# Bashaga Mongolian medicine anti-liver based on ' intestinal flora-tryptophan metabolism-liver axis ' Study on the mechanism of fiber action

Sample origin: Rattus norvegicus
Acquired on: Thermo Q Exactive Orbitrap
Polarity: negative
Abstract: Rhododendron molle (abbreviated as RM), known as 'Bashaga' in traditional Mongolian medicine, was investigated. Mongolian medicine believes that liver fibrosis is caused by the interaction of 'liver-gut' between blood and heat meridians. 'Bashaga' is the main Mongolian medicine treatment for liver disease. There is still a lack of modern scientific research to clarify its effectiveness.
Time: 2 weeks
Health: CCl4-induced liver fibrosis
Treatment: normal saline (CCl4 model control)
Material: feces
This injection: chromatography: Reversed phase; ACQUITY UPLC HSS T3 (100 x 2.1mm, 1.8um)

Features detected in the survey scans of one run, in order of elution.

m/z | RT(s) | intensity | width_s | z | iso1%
100.9245 | 630 | 6.2e4 | 17 | - | -
537.0418 | 630 | 5.6e4 | 6 | - | -
116.9605 | 630 | 4.8e4 | 30 | - | -
609.4727 | 630 | 3.2e4 | 19 | - | -
364.9818 | 630 | 2.6e4 | 38 | - | -
547.0711 | 633 | 1.8e5 | 15 | 1 | 26
265.9506 | 633 | 1.2e5 | 68 | - | -
160.9345 | 633 | 1.2e5 | 21 | - | -
350.9281 | 633 | 1.1e5 | 53 | - | -
401.9253 | 633 | 1.0e5 | 32 | - | -
473.3635 | 633 | 1.0e5 | 13 | - | -
323.9092 | 633 | 7.4e4 | 28 | - | -
136.0253 | 633 | 6.5e4 | 15 | - | -
207.1020 | 633 | 5.4e4 | 8 | - | -
216.9440 | 633 | 5.1e4 | 17 | - | -
255.9219 | 633 | 3.7e4 | 15 | - | -
417.3374 | 635 | 2.9e5 | 28 | 1 | 33
299.2590 | 635 | 2.3e5 | 8 | - | -
174.8862 | 635 | 7.5e4 | 55 | - | -
120.8955 | 635 | 6.5e4 | 19 | - | -
455.2468 | 635 | 5.7e4 | 13 | - | -
482.9282 | 635 | 4.7e4 | 6 | - | -
145.0500 | 635 | 4.3e4 | 57 | - | -
239.1286 | 635 | 3.9e4 | 28 | - | -
142.0399 | 635 | 1.9e4 | 30 | - | -
256.8461 | 637 | 2.7e5 | 77 | - | -
253.1444 | 637 | 1.0e5 | 47 | - | -
412.2893 | 637 | 9.4e4 | 11 | - | -
461.3636 | 637 | 9.3e4 | 11 | - | -
233.0064 | 637 | 4.7e4 | 42 | - | -
235.8435 | 637 | 4.0e4 | 19 | - | -
207.9179 | 637 | 3.5e4 | 17 | - | -
554.8898 | 637 | 3.5e4 | 23 | - | -
272.9121 | 637 | 3.4e4 | 11 | - | -
131.0702 | 637 | 1.8e4 | 17 | - | -
359.8630 | 639 | 6.4e4 | 28 | - | -
257.8564 | 639 | 5.7e4 | 8 | - | -
619.4567 | 639 | 4.9e4 | 15 | - | -
102.9555 | 639 | 4.6e4 | 23 | - | -
444.8401 | 639 | 4.3e4 | 13 | - | -
183.9335 | 639 | 3.8e4 | 38 | - | -
563.3348 | 639 | 3.7e4 | 15 | - | -
413.8812 | 639 | 3.5e4 | 15 | - | -
549.3645 | 641 | 2.3e5 | 8 | - | -
146.9205 | 641 | 1.8e5 | 34 | - | -
370.9443 | 641 | 1.2e5 | 51 | - | -
333.9382 | 641 | 1.2e5 | 72 | - | -
197.9625 | 641 | 1.1e5 | 68 | - | -
321.0434 | 641 | 7.9e4 | 8 | - | -
469.9128 | 641 | 7.1e4 | 19 | - | -
486.9027 | 641 | 5.6e4 | 19 | - | -
426.8010 | 641 | 5.5e4 | 13 | - | -
302.9572 | 641 | 4.8e4 | 15 | - | -
216.0125 | 641 | 4.8e4 | 34 | - | -
338.7609 | 641 | 4.6e4 | 32 | - | -
503.8933 | 641 | 4.5e4 | 32 | - | -
238.9314 | 641 | 4.2e4 | 40 | - | -
187.9650 | 641 | 2.7e4 | 15 | - | -
408.8866 | 641 | 2.6e4 | 21 | - | -
202.9282 | 641 | 2.1e4 | 51 | - | -
324.8134 | 641 | 1.9e4 | 13 | - | -
275.9379 | 641 | 1.8e4 | 15 | - | -
267.9279 | 643 | 1.4e5 | 43 | - | -
304.9370 | 643 | 1.1e5 | 47 | - | -
254.9885 | 643 | 1.1e5 | 68 | - | -
369.2101 | 643 | 5.2e4 | 8 | - | -
354.8709 | 643 | 3.9e4 | 15 | - | -
427.8494 | 643 | 3.3e4 | 30 | - | -
425.8766 | 643 | 1.8e4 | 13 | - | -
591.4628 | 645 | 2.3e5 | 38 | 1 | 55
313.2384 | 645 | 1.9e5 | 11 | - | -
463.3431 | 645 | 1.6e5 | 13 | - | -
367.1578 | 645 | 7.5e4 | 9 | - | -
212.9103 | 645 | 6.3e4 | 74 | - | -
613.4440 | 645 | 4.8e4 | 23 | - | -
198.9334 | 645 | 4.1e4 | 11 | - | -
218.8519 | 645 | 4.1e4 | 43 | - | -
439.8908 | 645 | 3.6e4 | 11 | - | -
116.8935 | 645 | 3.6e4 | 53 | - | -
122.0348 | 645 | 1.8e4 | 17 | - | -
635.4509 | 647 | 6.8e4 | 11 | - | -
483.2418 | 647 | 6.4e4 | 13 | - | -
376.8528 | 647 | 5.1e4 | 40 | - | -
335.9156 | 647 | 3.5e4 | 15 | - | -
284.8411 | 650 | 2.2e5 | 23 | 1 | 22
380.3169 | 650 | 1.6e5 | 15 | - | -
323.8130 | 650 | 1.3e5 | 15 | - | -
499.3101 | 650 | 8.5e4 | 19 | - | -
340.8993 | 650 | 5.6e4 | 19 | - | -
219.8717 | 650 | 5.1e4 | 23 | - | -
306.8230 | 650 | 4.5e4 | 13 | - | -
297.8886 | 650 | 4.3e4 | 21 | - | -
117.0180 | 650 | 3.8e4 | 62 | - | -
282.9407 | 652 | 5.8e4 | 38 | - | -
191.1070 | 652 | 5.3e4 | 21 | - | -
378.7534 | 652 | 3.4e4 | 15 | - | -
520.8831 | 652 | 3.2e4 | 28 | - | -
425.3637 | 654 | 5.4e4 | 15 | - | -
145.9180 | 654 | 1.9e4 | 15 | - | -
368.3169 | 656 | 3.4e5 | 6 | - | -
490.1515 | 656 | 2.5e5 | 8 | - | -
116.9238 | 656 | 1.4e5 | 17 | - | -
269.2122 | 656 | 9.4e4 | 8 | - | -
322.9761 | 656 | 4.9e4 | 19 | - | -
360.9159 | 656 | 4.5e4 | 8 | - | -
280.9751 | 656 | 3.8e4 | 34 | - | -
251.0922 | 656 | 2.6e4 | 25 | - | -
315.8776 | 656 | 2.2e4 | 17 | - | -
150.8885 | 658 | 4.8e5 | 8 | - | -
118.8984 | 658 | 4.6e5 | 8 | - | -
119.9457 | 658 | 3.5e5 | 55 | - | -
321.0435 | 658 | 2.1e5 | 6 | - | -
152.8855 | 658 | 1.9e5 | 13 | - | -
120.8954 | 658 | 1.7e5 | 8 | - | -
363.9874 | 658 | 1.5e5 | 11 | - | -
464.1354 | 658 | 1.5e5 | 11 | - | -
279.0094 | 658 | 1.4e5 | 13 | - | -
525.3255 | 658 | 1.3e5 | 17 | - | -
147.9620 | 658 | 1.2e5 | 11 | - | -
148.9691 | 658 | 1.2e5 | 8 | - | -
346.9969 | 658 | 1.0e5 | 11 | - | -
121.9428 | 658 | 9.3e4 | 49 | - | -
380.1602 | 658 | 9.0e4 | 8 | - | -
406.0210 | 658 | 7.9e4 | 15 | - | -
185.9680 | 658 | 6.8e4 | 8 | - | -
157.9697 | 658 | 6.6e4 | 15 | - | -
174.0013 | 658 | 5.9e4 | 15 | - | -
180.9995 | 658 | 5.3e4 | 36 | - | -
364.9817 | 658 | 2.9e4 | 17 | - | -
339.1995 | 658 | 2.6e4 | 17 | - | -
129.0059 | 658 | 2.5e4 | 32 | - | -
159.9853 | 658 | 2.2e4 | 38 | - | -
206.9211 | 658 | 2.0e4 | 15 | - | -
155.0353 | 658 | 1.9e4 | 38 | - | -
299.2590 | 660 | 4.2e5 | 9 | - | -
133.9224 | 660 | 1.5e5 | 42 | - | -
134.8638 | 660 | 1.2e5 | 60 | - | -
507.2728 | 660 | 1.2e5 | 28 | - | -
136.8621 | 660 | 8.8e4 | 9 | - | -
220.8216 | 660 | 6.2e4 | 49 | - | -
236.9493 | 660 | 5.1e4 | 21 | - | -
192.9339 | 660 | 4.8e4 | 19 | - | -
235.9514 | 660 | 2.9e4 | 15 | - | -
183.9159 | 660 | 2.8e4 | 21 | - | -
119.8987 | 660 | 2.7e4 | 17 | - | -
456.8815 | 660 | 2.5e4 | 21 | - | -
316.0187 | 660 | 2.2e4 | 23 | - | -
338.0007 | 660 | 2.2e4 | 30 | - | -
129.9352 | 660 | 2.1e4 | 28 | - | -
620.4606 | 660 | 1.8e4 | 17 | - | -
222.8403 | 662 | 3.0e5 | 73 | - | -
217.8534 | 662 | 1.3e5 | 85 | - | -
202.9056 | 662 | 1.2e5 | 55 | - | -
223.8404 | 662 | 8.9e4 | 36 | - | -
314.8346 | 662 | 7.1e4 | 24 | - | -
238.8353 | 662 | 6.2e4 | 36 | - | -
259.9503 | 662 | 5.9e4 | 21 | - | -
357.8895 | 662 | 5.7e4 | 19 | - | -
339.9661 | 662 | 5.3e4 | 34 | - | -
119.0238 | 662 | 2.6e4 | 23 | - | -
428.3168 | 664 | 3.9e5 | 9 | - | -
621.4726 | 664 | 1.3e5 | 11 | - | -
399.8560 | 664 | 9.1e4 | 19 | - | -
481.1235 | 664 | 6.4e4 | 15 | - | -
493.7683 | 664 | 5.5e4 | 13 | - | -
495.2786 | 664 | 5.0e4 | 15 | - | -
371.9042 | 664 | 4.6e4 | 64 | - | -
393.8431 | 664 | 4.3e4 | 17 | - | -
200.8508 | 664 | 4.2e4 | 13 | - | -
429.8196 | 664 | 3.9e4 | 26 | - | -
437.8834 | 664 | 2.3e4 | 19 | - | -
309.1742 | 667 | 3.5e5 | 11 | 1 | 8
431.1899 | 667 | 3.3e5 | 15 | - | -
115.9152 | 667 | 2.6e5 | 26 | - | -
146.9207 | 667 | 2.2e5 | 15 | - | -
295.2277 | 667 | 1.8e5 | 9 | - | -
160.9345 | 667 | 1.2e5 | 11 | - | -
418.9156 | 667 | 9.2e4 | 9 | - | -
387.9346 | 667 | 8.7e4 | 49 | - | -
136.0253 | 667 | 8.4e4 | 9 | - | -
301.0332 | 667 | 8.0e4 | 17 | - | -
511.7783 | 667 | 3.2e4 | 30 | - | -
280.9250 | 667 | 1.8e4 | 15 | - | -
394.3323 | 669 | 4.1e5 | 11 | 1 | 21
353.1635 | 669 | 4.0e5 | 6 | - | -
523.0708 | 669 | 2.2e5 | 9 | - | -
374.1322 | 669 | 2.1e5 | 9 | - | -
589.4471 | 669 | 1.4e5 | 28 | 1 | 25
521.2578 | 669 | 1.2e5 | 9 | - | -
452.8959 | 669 | 1.2e5 | 36 | - | -
435.9055 | 669 | 1.1e5 | 9 | - | -
219.9464 | 669 | 8.9e4 | 13 | - | -
513.0416 | 669 | 8.2e4 | 11 | - | -
149.0094 | 669 | 7.5e4 | 15 | - | -
178.8392 | 669 | 6.5e4 | 24 | - | -
569.8105 | 671 | 4.5e4 | 11 | - | -
153.8675 | 673 | 2.7e5 | 32 | - | -
218.8244 | 673 | 1.7e5 | 11 | - | -
197.8072 | 673 | 1.7e5 | 19 | - | -
155.8646 | 673 | 1.6e5 | 45 | - | -
